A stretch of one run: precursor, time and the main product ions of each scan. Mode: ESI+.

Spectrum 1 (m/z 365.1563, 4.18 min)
strong (>30%): 121.097 135.116 167.064 201.109 209.075 227.143 345.211 347.179 349.204 363.220

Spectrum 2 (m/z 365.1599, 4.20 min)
strong (>30%): 122.101 155.116 167.069 210.122 221.080 251.145 263.199 309.081 327.261 363.169

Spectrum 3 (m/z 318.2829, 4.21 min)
strong (>30%): 199.169
medium (5-30%): 95.078 112.053 150.065 158.025 167.063 191.081 254.101 276.132 288.080

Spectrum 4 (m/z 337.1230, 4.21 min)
strong (>30%): 111.081 131.090 197.994 202.906 238.126 244.186 263.133 326.255 335.182 335.220

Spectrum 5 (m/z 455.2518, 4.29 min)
strong (>30%): 119.047 223.101 239.127 278.132 296.089 360.209 373.237 375.168 430.278 453.290

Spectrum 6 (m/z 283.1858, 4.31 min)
strong (>30%): 107.049
medium (5-30%): 103.055 103.075 105.072 108.055 133.066 161.136 189.125 191.144 229.227

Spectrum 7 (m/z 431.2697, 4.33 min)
strong (>30%): 227.128 245.139 397.221 415.233
medium (5-30%): 107.085 125.094 171.104 246.141 398.227 416.237

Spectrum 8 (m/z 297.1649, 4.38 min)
strong (>30%): 107.049 257.247
medium (5-30%): 108.052 131.054 133.063 239.237 258.250 275.260 276.094 295.190

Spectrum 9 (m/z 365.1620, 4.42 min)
strong (>30%): 133.101 165.051 189.127 205.082 219.051 243.094 317.072 320.215 341.839 354.148

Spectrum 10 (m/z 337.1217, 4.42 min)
strong (>30%): 267.155 284.186 319.145 335.180 335.217
medium (5-30%): 217.122 231.857 254.087 335.135

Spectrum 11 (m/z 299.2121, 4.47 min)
strong (>30%): 266.248
medium (5-30%): 107.072 123.112 183.174 221.225 236.239 249.219 257.251 264.234 284.254

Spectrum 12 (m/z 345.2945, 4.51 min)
strong (>30%): 226.218
medium (5-30%): 105.033 106.036 163.075 164.079 173.118 225.179 227.218 291.142 299.271

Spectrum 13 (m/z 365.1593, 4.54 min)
strong (>30%): 134.968 211.057 243.101 251.091 277.135 287.146 288.269 325.175 342.181 363.176

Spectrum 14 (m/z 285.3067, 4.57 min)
strong (>30%): 240.232
medium (5-30%): 106.086 107.045 166.947 241.236 243.100 244.174 247.240 263.909 270.284

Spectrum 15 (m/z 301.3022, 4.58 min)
strong (>30%): 240.232
medium (5-30%): 97.095 106.991 155.109 185.086 241.233 244.926 271.075
weak (<5%): 129.056 206.964

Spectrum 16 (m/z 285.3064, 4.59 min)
strong (>30%): 106.086 240.232 267.190 268.262
medium (5-30%): 128.961 153.957 167.070 196.099 248.145 264.057

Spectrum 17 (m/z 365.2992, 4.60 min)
strong (>30%): 126.051 262.212 307.272
medium (5-30%): 110.074 240.229 251.126 263.210 264.217 363.147 363.254

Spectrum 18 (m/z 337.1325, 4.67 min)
strong (>30%): 105.071 111.083 132.996 163.073 221.148 275.120 289.138 317.931 335.183 335.225

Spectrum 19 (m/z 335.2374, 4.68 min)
strong (>30%): 93.071 123.065 137.054 149.059 150.059 171.100 220.032 240.972 263.086 333.207

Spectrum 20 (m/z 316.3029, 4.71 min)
strong (>30%): 149.058 280.264
medium (5-30%): 125.095 151.111 250.254 261.183 262.255 268.265 279.197 281.269

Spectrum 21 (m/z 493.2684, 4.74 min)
strong (>30%): 130.023 157.111 209.121 359.243 385.703 433.203 436.163 449.146 449.214 491.253

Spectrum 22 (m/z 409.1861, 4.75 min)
strong (>30%): 155.097 161.128 197.083 205.024 206.110 209.155 281.835 303.161 400.715 407.243

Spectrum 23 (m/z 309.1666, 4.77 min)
strong (>30%): 107.052 131.051 133.066 137.057 147.078 161.061 162.067 229.083 236.081 277.120

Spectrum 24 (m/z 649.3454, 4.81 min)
strong (>30%): 141.071 155.069 173.079 174.081 177.105 288.952 305.137 337.101 365.138 445.299

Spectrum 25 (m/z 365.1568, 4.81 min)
strong (>30%): 112.994 165.087 178.906 233.078 243.097 245.222 285.139 287.089 299.124 363.217

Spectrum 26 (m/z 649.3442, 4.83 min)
strong (>30%): 155.069 337.107
medium (5-30%): 121.102 171.136 225.113 338.105 365.136 366.138 378.235 523.304

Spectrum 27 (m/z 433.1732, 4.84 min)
strong (>30%): 163.035 191.076 211.020 259.093 273.082 299.009 329.105 373.055 411.283 414.288

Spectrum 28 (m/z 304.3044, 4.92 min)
strong (>30%): 96.948 122.079 129.065 201.123 203.101 263.083 268.266 286.272 287.205 296.150

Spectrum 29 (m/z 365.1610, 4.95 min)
strong (>30%): 125.025 127.079 131.086 175.116 179.105 249.082 253.178 323.914 331.222 348.202

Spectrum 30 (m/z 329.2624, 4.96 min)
strong (>30%): 129.065 130.049 147.076 149.060
medium (5-30%): 105.032 131.050 183.173 200.199 201.210 286.281

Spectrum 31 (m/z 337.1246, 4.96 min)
strong (>30%): 105.033 110.102 213.168 239.231 262.068 273.990 285.229 319.265 335.182 335.220

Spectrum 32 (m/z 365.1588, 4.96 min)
strong (>30%): 109.103 123.041 165.987 243.097 243.122 245.072 269.173 282.148 345.207 363.179

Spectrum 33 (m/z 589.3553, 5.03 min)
strong (>30%): 227.128 383.203 401.218 415.232 571.310
medium (5-30%): 213.112 397.221 416.233 535.290 553.301

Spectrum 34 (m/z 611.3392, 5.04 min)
strong (>30%): 108.082 125.093 127.074 133.085 229.094 249.167 266.142 357.208 446.781 598.383

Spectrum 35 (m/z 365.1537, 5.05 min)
strong (>30%): 113.063 121.097 142.076 204.123 235.159 257.071 280.005 283.088 284.837 317.214

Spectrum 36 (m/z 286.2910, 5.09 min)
strong (>30%): 268.265
medium (5-30%): 115.077 135.118 175.147 238.253 239.259 241.219 250.250 251.208 269.267

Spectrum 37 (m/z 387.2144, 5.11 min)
strong (>30%): 331.130
medium (5-30%): 97.967 130.043 175.017 177.121 231.078 232.066 306.046 326.133 332.134

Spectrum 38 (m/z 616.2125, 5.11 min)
strong (>30%): 498.153 499.154 557.162 614.170
medium (5-30%): 95.053 186.142 296.185 353.146 373.227 583.307

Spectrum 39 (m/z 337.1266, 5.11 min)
strong (>30%): 91.052 175.118 203.147 239.026 239.121 259.102 275.120 298.186 301.155 335.221

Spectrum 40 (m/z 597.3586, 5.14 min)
strong (>30%): 168.100 227.131 560.337 583.333 595.341
medium (5-30%): 229.087 297.089 313.065 371.250 405.245

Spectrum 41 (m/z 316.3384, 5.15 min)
strong (>30%): 105.033 143.093 149.060 150.067 247.125 267.135 271.279 279.239 282.277 300.290

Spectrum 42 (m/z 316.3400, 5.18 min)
strong (>30%): 149.060
medium (5-30%): 105.031 106.088 137.136 180.073 183.060 261.180 279.230 300.288 314.325

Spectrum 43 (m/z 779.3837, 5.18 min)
strong (>30%): 437.195
medium (5-30%): 268.263 365.133 366.137 366.199 415.210 416.218 433.238 438.200 439.193

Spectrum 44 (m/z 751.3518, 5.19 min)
strong (>30%): 437.195 438.197
medium (5-30%): 119.084 177.116 336.227 338.107 415.213 437.380 439.198 749.476

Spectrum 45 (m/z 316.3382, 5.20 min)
strong (>30%): 149.058 159.108 243.208 279.225
medium (5-30%): 138.136 147.118 148.118 168.148 169.119 193.162

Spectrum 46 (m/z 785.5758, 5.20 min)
strong (>30%): 268.263 371.327
medium (5-30%): 269.268 372.328 373.334 438.196
weak (<5%): 437.193 466.841 483.980 756.165

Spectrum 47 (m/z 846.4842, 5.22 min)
strong (>30%): 119.085 415.211 416.215 432.239 437.194
medium (5-30%): 135.080 281.138 417.218 433.241 438.199

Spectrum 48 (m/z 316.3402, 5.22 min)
strong (>30%): 105.034 149.059 223.169 279.229
medium (5-30%): 77.041 109.024 150.059 269.885 281.168 314.334

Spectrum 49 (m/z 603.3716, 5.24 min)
strong (>30%): 227.127 397.223 415.232 567.317 585.324
medium (5-30%): 146.095 228.132 398.222 416.232 568.315

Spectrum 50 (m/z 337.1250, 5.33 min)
strong (>30%): 98.977 106.068 209.927 230.104 263.050 303.227 317.190 335.217
medium (5-30%): 135.039 179.098

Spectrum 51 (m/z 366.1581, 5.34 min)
strong (>30%): 129.017 151.109 206.919 208.136 243.091 263.179 300.812 301.098 318.211 364.178

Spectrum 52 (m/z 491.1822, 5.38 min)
strong (>30%): 334.096
medium (5-30%): 105.033 149.060 335.099 475.107
weak (<5%): 249.043 267.055 336.093 371.079 476.109

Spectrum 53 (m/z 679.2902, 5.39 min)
strong (>30%): 337.102 365.135
medium (5-30%): 177.116 263.079 271.052 338.108 349.158 366.138 520.664 642.404

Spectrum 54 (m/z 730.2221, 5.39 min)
strong (>30%): 149.059 179.000 416.066 434.077
medium (5-30%): 105.034 215.024 294.027 345.061 417.071 435.077

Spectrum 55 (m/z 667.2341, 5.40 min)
strong (>30%): 353.078
medium (5-30%): 354.080 355.077 369.196 508.250
weak (<5%): 227.008 304.224 418.711 463.259 515.781

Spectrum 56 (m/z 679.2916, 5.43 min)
strong (>30%): 337.103 365.136
medium (5-30%): 202.128 227.127 334.243 338.108 339.117 366.136 523.304 579.232

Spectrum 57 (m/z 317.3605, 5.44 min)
strong (>30%): 149.060
medium (5-30%): 105.034 106.035 150.062
weak (<5%): 145.842 148.988 151.066 219.004 270.143 274.856

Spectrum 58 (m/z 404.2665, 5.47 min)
strong (>30%): 191.106 237.149
medium (5-30%): 107.049 135.080 161.096 173.098 192.110 238.151 245.138
weak (<5%): 108.052

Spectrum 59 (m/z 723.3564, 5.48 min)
strong (>30%): 337.105
medium (5-30%): 285.186 336.224 337.233 338.108 339.249 409.200 410.204 645.314 646.320

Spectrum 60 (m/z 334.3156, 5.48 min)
strong (>30%): 105.034 149.059
medium (5-30%): 111.077 150.065 171.103 181.158 189.110 263.234 265.128 278.218

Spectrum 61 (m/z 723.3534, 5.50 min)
strong (>30%): 337.105
medium (5-30%): 101.061 130.084 221.131 225.169 338.110 409.200 593.840 645.300 720.423

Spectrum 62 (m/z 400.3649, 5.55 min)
strong (>30%): 281.247
medium (5-30%): 99.044 160.991 188.100 245.144 264.135 282.250 308.152 313.195 369.054

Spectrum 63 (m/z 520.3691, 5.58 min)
strong (>30%): 184.073 337.271
medium (5-30%): 92.059 124.999 275.205 338.279 498.486 517.308 518.311 518.429

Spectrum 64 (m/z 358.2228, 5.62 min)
strong (>30%): 163.075 191.107
medium (5-30%): 105.035 107.048 129.068 130.049 135.081 147.075 161.095 192.108

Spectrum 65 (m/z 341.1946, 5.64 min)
strong (>30%): 191.106
medium (5-30%): 105.034 105.070 107.050 133.065 135.080 163.075 173.095 192.110 325.142

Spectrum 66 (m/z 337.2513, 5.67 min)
strong (>30%): 147.118 169.197 180.142 181.080 193.065 195.079 221.146 247.165 295.060 315.161

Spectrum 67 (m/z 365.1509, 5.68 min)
strong (>30%): 109.062 139.108 147.050 185.148 195.076 243.098 270.150 309.029 363.158 363.257

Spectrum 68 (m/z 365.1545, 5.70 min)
strong (>30%): 145.102 153.132 166.077 192.143 204.091 285.186 302.165 313.040 326.288 363.329

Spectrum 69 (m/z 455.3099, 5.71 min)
strong (>30%): 266.112 268.118 299.259
medium (5-30%): 267.120 310.171 338.192 357.246 413.197 413.290 419.252

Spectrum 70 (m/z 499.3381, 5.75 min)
strong (>30%): 144.114 166.092 184.072 185.131 253.138 283.185 313.263 314.293 497.253 497.306

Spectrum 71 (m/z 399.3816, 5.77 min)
strong (>30%): 296.293
medium (5-30%): 135.081 159.077 173.096 191.109 209.118 210.116 297.296 383.291 384.293

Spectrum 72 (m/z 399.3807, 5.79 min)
strong (>30%): 296.294
medium (5-30%): 91.054 109.101 159.078 191.110 209.116 266.915 297.300 328.258 383.285

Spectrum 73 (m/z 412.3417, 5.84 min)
strong (>30%): 395.290
medium (5-30%): 113.073 115.115 159.076 196.144 237.224 248.154 327.186 341.116 396.296

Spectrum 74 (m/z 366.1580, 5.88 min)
strong (>30%): 253.105 264.138 287.150 318.158 325.143 327.157

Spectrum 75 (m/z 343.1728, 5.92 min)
strong (>30%): 163.075
medium (5-30%): 105.033 106.034 138.089 164.079 165.079 242.134 341.241
weak (<5%): 156.111 196.057

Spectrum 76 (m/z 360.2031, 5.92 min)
strong (>30%): 105.033 163.076
medium (5-30%): 164.079
weak (<5%): 106.035 357.262

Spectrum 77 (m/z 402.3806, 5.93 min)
strong (>30%): 283.263
medium (5-30%): 133.083 284.264
weak (<5%): 105.039 109.105 120.106 130.052 185.123 243.063 400.327

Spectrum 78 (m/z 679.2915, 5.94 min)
strong (>30%): 337.104 365.136
medium (5-30%): 137.062 221.149 335.200 338.108 339.117 366.137 499.193 677.331

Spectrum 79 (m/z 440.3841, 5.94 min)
strong (>30%): 283.175 423.330 424.336
medium (5-30%): 133.085 177.111 185.188 221.135 229.218 263.238 425.336

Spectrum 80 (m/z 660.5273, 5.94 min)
strong (>30%): 365.133 643.458 644.463
medium (5-30%): 178.123 187.090 221.134 273.243 319.183 492.049 493.372

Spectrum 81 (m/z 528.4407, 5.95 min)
strong (>30%): 511.386 512.389
medium (5-30%): 133.088 177.110 230.217 273.245 327.199 371.230 507.297 513.387

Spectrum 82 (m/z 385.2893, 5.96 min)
strong (>30%): 196.095
medium (5-30%): 86.919 99.964 138.089 177.112 197.095 225.179 240.078 320.862 324.953

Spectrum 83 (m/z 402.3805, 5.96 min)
strong (>30%): 283.263 400.343
medium (5-30%): 105.034 155.102 173.093 284.268 301.105 325.190 327.218 364.148

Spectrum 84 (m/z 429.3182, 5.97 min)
strong (>30%): 138.086 182.113
medium (5-30%): 155.099 196.098 199.120 200.121 222.105 225.149 289.283 308.144

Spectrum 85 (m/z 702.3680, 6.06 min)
strong (>30%): 163.075 365.136
medium (5-30%): 105.033 343.154
weak (<5%): 164.078 344.156 360.180 361.233

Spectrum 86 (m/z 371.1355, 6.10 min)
strong (>30%): 105.033 163.075
medium (5-30%): 106.039 208.093 220.183 293.032 309.095 310.098 353.266 368.152

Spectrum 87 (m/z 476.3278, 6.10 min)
strong (>30%): 135.081 191.107 309.208
medium (5-30%): 107.047 173.096 192.111 253.143 310.206 323.164 459.275

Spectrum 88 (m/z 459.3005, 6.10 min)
strong (>30%): 191.107
medium (5-30%): 105.034 135.078 163.075 173.096 174.100 192.107 309.205 323.167 324.166

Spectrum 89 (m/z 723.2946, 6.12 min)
strong (>30%): 381.109
medium (5-30%): 105.031 162.989 307.197 365.134 379.150 382.115 383.107 415.240 669.148

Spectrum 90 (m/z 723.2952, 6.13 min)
strong (>30%): 381.110
medium (5-30%): 382.112 383.107
weak (<5%): 129.063 131.054 277.135 384.118 415.228 453.048 552.771

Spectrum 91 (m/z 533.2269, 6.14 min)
strong (>30%): 362.127
medium (5-30%): 105.032 163.076 295.085 363.131 381.096 399.110 503.138 504.144 521.149

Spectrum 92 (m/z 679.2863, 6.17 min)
strong (>30%): 365.136
medium (5-30%): 337.105 337.213 338.112 366.136 367.145 676.460
weak (<5%): 319.196 339.179 555.732

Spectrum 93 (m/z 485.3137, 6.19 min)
strong (>30%): 313.273
medium (5-30%): 112.089 127.081 147.089 213.217 253.159 293.213 314.271 314.745 483.334

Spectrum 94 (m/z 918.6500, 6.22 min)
strong (>30%): 227.199 258.962 321.930 433.942 451.950 453.955 545.957 565.966 677.980 789.989

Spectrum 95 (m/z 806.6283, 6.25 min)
strong (>30%): 125.061 177.114 199.207 255.238 287.268 436.217 463.306 505.181 789.552 804.469

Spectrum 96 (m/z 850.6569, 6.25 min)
strong (>30%): 111.045 177.118 251.164 261.145 265.164 399.175 466.120 581.541 788.867 833.574

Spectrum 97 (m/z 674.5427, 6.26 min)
strong (>30%): 365.138 657.480
medium (5-30%): 133.091 208.021 255.230 283.181 337.100 469.327 658.482 672.414

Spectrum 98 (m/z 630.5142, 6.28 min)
strong (>30%): 133.085 243.232 613.452 614.455
medium (5-30%): 219.122 265.168 287.256 353.212 459.269 603.047

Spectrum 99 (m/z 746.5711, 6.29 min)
strong (>30%): 227.200
medium (5-30%): 93.074 152.027 208.130 227.128 229.211 245.138 359.274 575.892 729.505

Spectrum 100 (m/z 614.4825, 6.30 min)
strong (>30%): 227.200 337.106
medium (5-30%): 133.085 177.112 228.204 597.421 598.428
weak (<5%): 117.092 283.172 423.227

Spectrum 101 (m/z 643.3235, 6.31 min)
strong (>30%): 227.201 228.204 365.136
medium (5-30%): 133.085 160.998 163.154 177.110 366.138 582.827 641.451

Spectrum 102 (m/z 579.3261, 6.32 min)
strong (>30%): 301.142 576.380
medium (5-30%): 302.145 575.379 577.383
weak (<5%): 134.105 177.112 254.144 354.998 434.193

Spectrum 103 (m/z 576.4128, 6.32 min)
strong (>30%): 301.141
medium (5-30%): 110.100 149.023 205.085 228.208 289.047 302.147 365.130 375.196 488.022

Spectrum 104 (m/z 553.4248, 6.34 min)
strong (>30%): 227.200
medium (5-30%): 123.081 133.084 211.219 221.143 228.204 247.128 317.222 362.200 520.488

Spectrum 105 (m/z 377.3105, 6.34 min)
strong (>30%): 227.199
medium (5-30%): 133.085 151.114 177.116 228.202 245.138 328.082 363.314 375.249

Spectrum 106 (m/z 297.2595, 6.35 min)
strong (>30%): 169.122 279.232
medium (5-30%): 109.102 123.118 135.114 137.132 170.126 193.154 209.151 251.238

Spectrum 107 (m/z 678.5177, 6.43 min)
strong (>30%): 291.231 337.106 365.136 366.139 661.449
medium (5-30%): 157.104 265.162 293.209 335.186 662.457

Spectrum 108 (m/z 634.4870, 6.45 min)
strong (>30%): 177.110 337.104 491.282 617.426 618.435
medium (5-30%): 209.121 221.138 309.186 339.161 341.203

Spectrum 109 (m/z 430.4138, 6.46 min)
strong (>30%): 311.296
medium (5-30%): 99.048 129.063 137.138 147.046 229.936 311.340 312.297 338.744 428.186

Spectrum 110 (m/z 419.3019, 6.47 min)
strong (>30%): 96.995 124.961 163.075 214.113 221.137 227.209 273.816 277.092 286.965 369.162

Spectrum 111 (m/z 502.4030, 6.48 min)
strong (>30%): 359.206 485.348 486.351
medium (5-30%): 107.049 133.086 177.111 271.160 291.231 360.211 487.371

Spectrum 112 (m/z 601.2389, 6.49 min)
strong (>30%): 191.175 270.137 283.264 284.267 294.207 309.192 365.134 477.777 598.395 599.351

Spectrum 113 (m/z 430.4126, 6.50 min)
strong (>30%): 311.294 428.371
medium (5-30%): 133.085 143.018 166.088 188.100 224.148 231.942 312.296 410.183

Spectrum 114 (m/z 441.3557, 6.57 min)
strong (>30%): 432.817 433.318 435.294 435.791
medium (5-30%): 133.085 213.222 265.157 348.725 351.200 433.812

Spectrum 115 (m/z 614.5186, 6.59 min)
strong (>30%): 597.453 598.458
medium (5-30%): 105.069 113.135 117.090 133.088 265.160 371.223 415.250 612.464

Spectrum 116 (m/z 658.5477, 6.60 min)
strong (>30%): 135.074 153.088 263.195 307.266 311.193 379.199 478.277 511.609 639.424 641.483

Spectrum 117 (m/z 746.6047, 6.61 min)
strong (>30%): 131.070 133.085 147.111 155.101 365.138 444.657 729.532 729.609 730.539
medium (5-30%): 227.202

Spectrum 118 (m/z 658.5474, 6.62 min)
strong (>30%): 641.481 642.486
medium (5-30%): 177.114 229.908 245.132 271.260 283.171 459.286 540.785 643.484

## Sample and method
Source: Homo sapiens
Mass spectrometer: maXis
Material: skin swab
Project: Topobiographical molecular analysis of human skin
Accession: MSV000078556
